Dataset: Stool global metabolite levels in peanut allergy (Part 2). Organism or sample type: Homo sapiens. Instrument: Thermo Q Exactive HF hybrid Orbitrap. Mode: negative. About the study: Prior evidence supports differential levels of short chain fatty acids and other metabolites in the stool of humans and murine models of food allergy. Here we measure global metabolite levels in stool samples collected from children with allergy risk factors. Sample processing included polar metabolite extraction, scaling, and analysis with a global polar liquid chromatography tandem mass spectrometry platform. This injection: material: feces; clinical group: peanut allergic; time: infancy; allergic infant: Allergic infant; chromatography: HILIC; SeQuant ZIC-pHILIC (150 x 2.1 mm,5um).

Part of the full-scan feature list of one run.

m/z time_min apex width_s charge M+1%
179.0710 3.20 9.0e5 10 1 8
418.2135 3.20 8.4e5 16 1 21
187.0884 3.20 5.3e5 16 2 11
293.1402 3.23 9.5e5 21 - -
213.1128 3.23 4.4e5 14 - -
389.2704 3.26 9.0e6 16 1 17
233.1018 3.26 1.5e6 26 2 19
329.2335 3.26 1.4e6 14 1 15
287.6118 3.26 9.7e5 14 2 26
283.1301 3.26 7.0e5 16 - -
252.5727 3.29 7.5e6 13 2 18
259.0282 3.29 1.0e6 13 1 10
245.5646 3.32 2.4e6 13 2 16
212.0963 3.32 5.6e5 18 2 26
200.0925 3.35 3.2e6 13 1 7
187.0066 3.35 1.4e6 11 - -
195.0660 3.35 1.3e6 13 - -
445.1902 3.35 1.0e6 15 1 23
391.1472 3.35 9.6e5 11 1 26
449.3269 3.35 7.7e5 15 1 27
391.4289 3.35 6.5e5 11 1 36
200.1288 3.38 5.0e6 10 1 8
277.1559 3.38 3.9e6 13 1 11
783.5777 3.38 1.2e6 11 1 50
437.2907 3.38 6.6e5 17 1 26
153.0187 3.38 5.0e5 12 - -
246.5764 3.38 4.6e5 27 2 16
391.2859 3.41 1.4e8 13 1 26
295.1558 3.41 3.2e7 14 2 34
253.0647 3.41 6.7e6 13 2 17
262.6204 3.41 3.6e6 12 2 23
358.0868 3.41 2.8e6 12 1 16
312.1929 3.41 1.4e6 12 1 20
317.2122 3.41 9.8e5 12 1 24
238.1083 3.41 7.4e5 14 - -
328.2243 3.41 7.3e5 13 - -
314.0968 3.41 7.2e5 12 - -
263.1299 3.41 6.2e5 24 2 36
230.0129 3.41 5.1e5 14 - -
391.7872 3.41 4.9e5 10 - -
227.5811 3.41 4.7e5 12 2 22
234.1097 3.45 5.6e7 12 2 28
199.0758 3.45 1.2e7 12 1 10
399.1483 3.45 5.6e6 10 1 17
591.3192 3.45 4.5e6 12 1 35
469.2266 3.45 2.2e6 14 1 23
272.1293 3.45 1.2e6 14 1 18
269.1141 3.45 1.1e6 10 1 13
287.0231 3.45 7.8e5 14 - -
451.3426 3.45 6.8e5 16 1 21
164.9775 3.45 6.7e5 10 - -
514.2845 3.45 5.4e5 12 - -
232.1190 3.45 4.7e5 12 - -
448.1802 3.45 4.7e5 10 - -
272.0928 3.45 4.7e5 8 - -
195.0771 3.45 4.6e5 10 - -
352.1878 3.45 4.5e5 14 - -
199.0703 3.48 2.3e7 10 2 16
243.1713 3.48 1.6e7 10 1 8
294.1482 3.48 1.3e7 10 2 27
589.3033 3.48 3.8e6 10 1 34
218.0855 3.48 3.4e6 8 1 5
465.3219 3.48 8.8e5 19 1 25
239.1285 3.48 8.0e5 10 - -
238.5566 3.48 7.6e5 10 2 28
143.0762 3.48 6.6e5 12 - -
200.0680 3.48 5.7e5 10 - -
211.1336 3.48 5.5e5 8 - -
377.2696 3.48 5.0e5 10 - -
220.0977 3.48 4.7e5 10 - -
235.1173 3.51 1.4e8 10 2 28
405.2651 3.51 4.7e7 10 1 19
282.1474 3.51 6.8e6 12 2 31
471.2422 3.51 6.6e6 10 1 25
236.1152 3.51 4.6e6 10 2 22
192.0622 3.51 4.0e6 10 2 14
263.1401 3.51 2.5e6 12 1 16
186.0767 3.51 2.1e6 10 - -
307.0672 3.51 1.9e6 8 1 16
207.0658 3.51 1.2e6 10 1 18
314.2084 3.51 8.7e5 10 - -
316.1664 3.51 8.5e5 10 - -
565.3016 3.51 6.9e5 12 1 30
344.2193 3.51 5.9e5 12 - -
310.6586 3.51 4.8e5 10 2 47
440.0581 3.51 4.4e5 12 - -
149.0600 3.55 1.7e7 8 1 4
182.0454 3.55 1.1e7 8 1 4
287.1250 3.55 6.7e6 12 1 11
407.7819 3.55 6.3e6 6 - -
407.4281 3.55 2.6e6 8 1 25
254.0723 3.55 2.0e6 8 2 28
129.0549 3.55 1.8e6 8 - -
186.1131 3.55 1.8e6 10 - -
317.1510 3.55 1.7e6 8 1 19
261.1280 3.55 1.6e6 10 - -
290.1449 3.55 1.5e6 12 2 41
261.1419 3.55 1.4e6 10 2 28
253.1083 3.55 1.3e6 10 - -
185.0815 3.55 1.2e6 6 - -
